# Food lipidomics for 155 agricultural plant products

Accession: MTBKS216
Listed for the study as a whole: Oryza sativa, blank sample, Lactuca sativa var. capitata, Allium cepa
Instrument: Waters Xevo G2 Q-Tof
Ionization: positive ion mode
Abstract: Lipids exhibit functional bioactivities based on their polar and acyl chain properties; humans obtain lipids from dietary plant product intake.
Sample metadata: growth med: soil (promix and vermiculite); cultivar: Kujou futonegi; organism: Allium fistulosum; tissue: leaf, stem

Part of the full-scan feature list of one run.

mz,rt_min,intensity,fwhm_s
968.872,9.20,2.6e2,7
997.805,9.22,1.4e3,7
872.586,9.22,9.6e2,6
1006.845,9.22,5.8e2,6
853.794,9.22,3.5e2,4
871.796,9.22,3.2e2,5
1109.916,9.22,2.7e2,5
1084.714,9.23,1.2e3,11
690.494,9.23,5.9e2,11
167.036,9.23,5.4e2,10
695.656,9.23,5.0e2,5
716.512,9.23,3.6e2,5
1123.942,9.23,3.0e2,5
976.826,9.24,4.2e2,5
1013.764,9.24,2.9e2,4
758.568,9.25,1.1e3,7
392.287,9.25,5.0e2,4
695.459,9.25,3.1e2,8
610.643,9.26,1.1e3,9
1082.723,9.26,1.1e3,5
188.958,9.26,8.0e2,9
1020.868,9.26,7.0e2,4
1036.865,9.26,5.3e2,8
691.507,9.26,4.9e2,10
708.647,9.26,4.3e2,9
594.618,9.26,2.8e2,4
975.840,9.26,2.7e2,5
690.525,9.27,6.2e2,5
689.605,9.27,6.0e2,6
916.847,9.27,4.2e2,9
593.631,9.27,4.1e2,3
217.198,9.27,3.8e2,5
484.500,9.27,2.7e2,3
483.490,9.28,1.0e3,6
712.489,9.28,5.4e2,9
784.585,9.28,3.4e2,7
484.487,9.28,3.0e2,4
391.283,9.29,1.4e3,37
410.384,9.29,8.4e2,7
782.572,9.29,7.1e2,10
878.813,9.29,6.6e2,8
203.177,9.29,6.4e2,8
893.541,9.29,5.0e2,3
191.177,9.29,3.7e2,5
207.160,9.29,3.0e2,7
689.501,9.29,2.9e2,4
205.194,9.29,2.8e2,8
894.553,9.30,4.7e2,8
1036.885,9.30,3.6e2,5
916.823,9.31,9.0e2,7
714.505,9.31,8.4e2,12
873.593,9.31,4.8e2,6
733.740,9.31,4.6e2,6
809.526,9.31,3.6e2,6
1398.281,9.34,1.1e3,6
943.852,9.34,7.9e2,6
942.848,9.34,7.3e2,7
893.526,9.34,3.6e2,6
715.525,9.34,3.4e2,11
713.486,9.34,3.0e2,11
736.684,9.36,8.0e2,10
719.727,9.36,7.8e2,4
736.754,9.36,7.2e2,8
818.751,9.36,6.9e2,9
1397.285,9.36,6.8e2,8
942.821,9.36,4.2e2,9
1399.325,9.36,4.2e2,8
708.659,9.36,4.0e2,6
759.558,9.36,3.5e2,9
689.488,9.36,2.9e2,9
735.669,9.37,1.2e3,8
907.512,9.37,2.7e2,9
149.932,9.39,1.1e3,67
946.884,9.39,8.5e2,8
690.495,9.39,6.5e2,7
833.770,9.41,9.7e2,7
945.845,9.41,8.9e2,7
835.730,9.41,7.1e2,4
870.802,9.41,5.9e2,4
614.566,9.41,5.1e2,5
726.705,9.41,4.2e2,6
630.593,9.43,7.5e2,4
858.794,9.43,5.2e2,4
1023.908,9.43,4.9e2,5
892.530,9.43,2.9e2,9
923.664,9.44,4.9e2,3
844.786,9.44,4.0e2,5
909.792,9.44,3.9e2,6
688.466,9.44,3.2e2,5
714.511,9.45,5.2e2,6
932.858,9.45,5.0e2,8
782.584,9.45,2.8e2,3
190.958,9.45,9.6e2,40
872.580,9.45,9.5e2,6
690.514,9.45,6.4e2,6
985.814,9.45,3.0e2,4
1007.873,9.45,2.7e2,3
395.368,9.46,4.6e2,9
983.867,9.46,3.7e2,3
241.205,9.46,3.5e2,11
149.023,9.47,1.0e3,19
111.091,9.47,6.4e2,4
856.804,9.47,4.9e2,2
948.901,9.47,3.3e2,2
835.744,9.47,3.2e2,4
758.573,9.48,5.7e2,2
167.035,9.48,5.6e2,4
716.509,9.48,5.0e2,5
809.795,9.48,3.1e2,3
908.810,9.48,2.9e2,3
1429.370,9.49,8.9e2,2
188.957,9.49,8.4e2,6
859.783,9.49,7.9e2,3
1469.408,9.49,4.8e2,3
820.795,9.49,4.6e2,5
714.487,9.49,3.5e2,2
568.585,9.49,3.2e2,3
859.816,9.49,2.7e2,8
1467.413,9.49,1.0e3,5
1465.411,9.49,8.0e2,1
859.799,9.49,5.8e2,7
423.403,9.49,2.7e2,3
715.501,9.49,2.7e2,3
770.759,9.50,6.5e2,3
118.090,9.50,6.5e2,2
338.338,9.50,5.5e2,2
921.667,9.50,5.3e2,2
980.863,9.50,1.5e3,2
894.544,9.50,5.8e2,2
908.837,9.50,4.1e2,4
1010.904,9.50,4.1e2,1
1009.897,9.50,2.8e2,2
871.773,9.50,6.2e2,1
171.150,9.50,5.1e2,1
807.829,9.50,4.3e2,1
546.513,9.51,1.1e3,5
819.784,9.51,8.3e2,3
1468.412,9.51,6.8e2,7
1465.448,9.51,4.1e2,2
972.864,9.51,3.1e2,3
969.865,9.51,1.6e3,2
170.130,9.51,1.1e3,28
860.797,9.51,6.3e2,3
957.876,9.51,5.6e2,2
971.887,9.51,5.1e2,3
873.562,9.51,3.8e2,2
241.199,9.51,3.7e2,5
188.957,9.52,1.0e3,1
715.512,9.52,3.3e2,2
918.850,9.52,6.2e2,2
691.513,9.52,3.8e2,3
1429.376,9.53,1.5e3,3
1465.417,9.53,6.5e2,3
1039.980,9.53,5.8e2,3
782.574,9.53,5.4e2,2
997.881,9.53,4.0e2,2
689.501,9.54,6.0e2,2
893.532,9.54,5.6e2,2
691.494,9.54,4.7e2,1
199.169,9.54,3.7e2,2
693.448,9.54,2.7e2,3
732.763,9.54,7.5e2,1
918.837,9.54,6.3e2,3
998.892,9.54,5.3e2,1
808.844,9.54,3.6e2,6
756.548,9.54,3.2e2,2
871.554,9.55,1.2e3,2
880.817,9.55,4.6e2,1
782.551,9.55,4.3e2,2
1432.359,9.55,3.1e2,3
573.475,9.55,5.1e2,1
203.181,9.55,4.2e2,2
536.434,9.56,1.2e3,5
732.774,9.56,7.4e2,2
190.949,9.56,6.7e2,2
932.861,9.56,6.5e2,4
690.483,9.56,4.9e2,4
998.919,9.56,4.5e2,4
167.032,9.56,3.1e2,3
392.285,9.56,5.1e2,6
999.900,9.56,4.6e2,4
397.383,9.56,4.0e2,3
808.817,9.56,3.9e2,3
1431.381,9.56,3.5e2,1
411.395,9.56,3.2e2,3
807.831,9.57,3.8e2,5
697.681,9.57,3.6e2,2
1367.409,9.57,3.0e2,2
1039.992,9.57,5.0e2,2
771.756,9.57,4.8e2,4
1430.400,9.57,4.3e2,4
944.856,9.57,3.3e2,2
731.758,9.58,1.5e3,4
958.851,9.58,8.3e2,7
1009.882,9.58,3.8e2,3
783.556,9.58,2.7e2,2
919.837,9.58,4.9e2,3
129.106,9.58,3.5e2,3
871.593,9.58,7.0e2,4
1098.764,9.58,5.9e2,1
